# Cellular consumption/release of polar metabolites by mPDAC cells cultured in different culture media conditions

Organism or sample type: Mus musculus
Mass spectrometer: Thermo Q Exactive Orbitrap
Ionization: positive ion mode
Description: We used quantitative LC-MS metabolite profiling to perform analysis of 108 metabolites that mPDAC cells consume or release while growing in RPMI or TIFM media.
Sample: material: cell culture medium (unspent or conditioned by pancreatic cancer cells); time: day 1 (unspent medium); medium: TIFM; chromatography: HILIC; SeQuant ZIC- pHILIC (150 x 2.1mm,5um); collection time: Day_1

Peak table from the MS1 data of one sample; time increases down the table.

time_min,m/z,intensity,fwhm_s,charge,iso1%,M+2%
5.30,133.064,5.9e4,14,-,-,-
5.30,522.874,5.9e4,6,-,-,-
5.32,251.131,1.5e5,13,-,-,-
5.32,227.086,1.4e5,16,-,-,-
5.32,350.327,1.2e5,14,-,-,-
5.32,340.349,9.6e4,10,-,-,-
5.32,82.048,8.9e4,25,-,-,-
5.32,184.109,7.9e4,31,-,-,-
5.32,211.170,6.8e4,13,-,-,-
5.32,496.422,6.8e4,7,-,-,-
5.32,158.093,6.4e4,11,-,-,-
5.32,238.200,6.2e4,11,-,-,-
5.32,275.278,5.6e4,7,-,-,-
5.34,423.986,1.3e5,7,-,-,-
5.34,166.123,8.2e4,11,-,-,-
5.34,253.196,6.9e4,13,-,-,-
5.34,117.066,6.4e4,25,-,-,-
5.36,198.088,4.4e5,16,-,-,-
5.36,153.142,3.1e5,14,-,-,-
5.36,172.097,1.6e5,13,-,-,-
5.36,647.460,1.6e5,16,-,-,-
5.36,135.123,8.5e4,10,-,-,-
5.36,309.135,7.8e4,18,-,-,-
5.36,183.078,5.1e4,7,-,-,-
5.36,90.042,4.8e4,24,-,-,-
5.38,166.102,1.9e5,12,-,-,-
5.38,385.198,1.2e5,13,-,-,-
5.38,523.469,9.4e4,16,-,-,-
5.38,242.159,8.3e4,7,-,-,-
5.40,166.079,9.3e5,7,-,-,-
5.40,245.096,6.2e5,18,1,11,-
5.40,410.175,1.7e5,11,-,-,-
5.40,638.029,1.4e5,6,-,-,-
5.40,826.718,1.0e5,26,-,-,-
5.40,341.043,7.0e4,17,-,-,-
5.40,71.804,4.2e4,12,-,-,-
5.42,210.051,2.6e5,19,-,-,-
5.42,91.055,1.5e5,16,-,-,-
5.42,172.076,1.5e5,8,-,-,-
5.42,77.039,1.4e5,11,-,-,-
